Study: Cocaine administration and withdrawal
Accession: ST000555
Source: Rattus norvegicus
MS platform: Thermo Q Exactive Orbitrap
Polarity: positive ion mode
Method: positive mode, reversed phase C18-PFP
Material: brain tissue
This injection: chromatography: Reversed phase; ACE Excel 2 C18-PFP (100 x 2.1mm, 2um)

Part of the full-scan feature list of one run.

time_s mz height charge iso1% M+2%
67 336.8 5.7e5 1 16 -
67 185.0 1.7e5 - - -
67 124.1 1.5e6 - - -
67 337.0 3.8e5 1 24 -
67 504.5 3.2e5 1 19 4
67 672.4 2.9e5 1 32 5
67 176.1 1.1e5 - - -
67 488.6 2.1e5 1 21 7
67 656.3 1.6e5 1 23 8
68 153.1 2.6e7 1 6 4
68 304.8 2.4e5 1 13 15
68 198.1 3.8e6 1 10 2
68 150.2 2.3e6 1 10 -
68 102.2 2.6e5 - - -
68 533.6 2.4e5 1 22 3
68 349.9 1.6e5 - - -
68 701.4 1.1e5 1 31 -
69 990.9 3.8e5 1 41 22
69 280.1 2.0e6 1 12 13
69 123.1 2.3e5 - - -
69 149.0 2.2e5 - - -
69 230.2 1.9e5 1 15 7
69 258.1 1.2e5 1 17 -
70 137.1 2.1e6 1 7 -
70 114.2 8.2e5 1 10 -
70 166.1 2.3e5 1 21 -
72 286.4 1.1e5 - - -
73 658.3 2.7e5 - - -
74 657.8 2.9e5 - - -
74 666.4 1.2e5 - - -
74 747.5 2.9e5 1 21 -
74 258.1 1.4e5 - - -
74 666.7 1.3e5 - - -
75 738.8 3.8e5 1 70 -
75 316.2 3.6e5 1 21 13
75 819.9 3.0e5 - - -
75 756.3 1.2e5 1 43 12
75 739.2 4.3e5 1 22 3
75 829.4 2.3e5 - - -
75 748.0 1.6e5 - - -
75 346.2 1.5e5 1 12 5
76 828.7 4.0e5 - - -
76 909.6 2.2e5 - - -
76 202.2 3.4e5 1 16 -
76 910.4 2.6e5 1 13 -
76 990.7 1.7e5 1 52 10
76 918.4 1.2e5 - - -
77 981.9 2.1e5 - - -
77 990.9 2.0e5 1 24 9
77 153.1 7.7e5 1 7 -
77 124.1 6.6e5 - - -
77 259.1 4.2e5 1 9 -
77 312.1 1.3e5 1 20 11
77 478.2 1.1e5 1 19 6
77 107.2 3.9e5 1 5 -
77 139.0 3.9e5 1 7 -
77 391.0 1.5e5 1 24 -
77 221.2 1.2e5 - - -
78 330.7 4.9e5 - - -
78 332.0 2.0e5 1 18 -
78 225.1 1.2e7 1 10 2
78 353.7 6.8e5 1 15 7
78 241.1 5.5e5 1 13 3
78 223.2 5.4e5 - - -
78 162.1 3.0e5 - - -
78 387.1 1.9e5 1 20 -
79 130.1 9.0e5 1 7 -
79 147.1 2.0e5 - - -
79 161.5 1.4e5 - - -
80 233.2 4.9e5 1 13 5
80 374.2 1.9e5 - - -
80 429.7 1.0e6 1 17 3
80 222.1 8.1e5 - - -
80 488.7 3.8e5 1 21 6
80 673.3 3.8e5 1 30 6
80 268.1 2.7e5 1 17 7
80 488.1 1.2e5 - - -
80 186.1 7.5e6 1 9 1
80 425.7 3.7e5 1 19 9
80 429.1 2.6e5 - - -
80 190.1 1.9e5 1 13 -
80 375.0 1.9e5 1 22 -
80 370.9 1.7e5 1 27 -
80 669.6 1.2e5 1 34 -
81 182.1 3.7e6 1 9 2
81 96.2 1.4e5 - - -
81 245.1 1.6e6 1 14 -
81 326.1 1.4e5 1 18 -
82 118.2 8.5e5 - - -
82 196.1 6.2e5 1 12 -
82 387.0 2.3e5 - - -
82 361.1 1.4e5 1 23 11
83 174.2 1.7e5 - - -
83 238.1 9.0e5 1 14 -
83 119.1 7.4e5 1 8 -
83 136.1 3.1e5 1 13 -
83 150.9 2.3e5 - - -
83 258.1 1.2e5 - - -
84 245.2 2.9e5 - - -
84 181.1 1.7e5 - - -
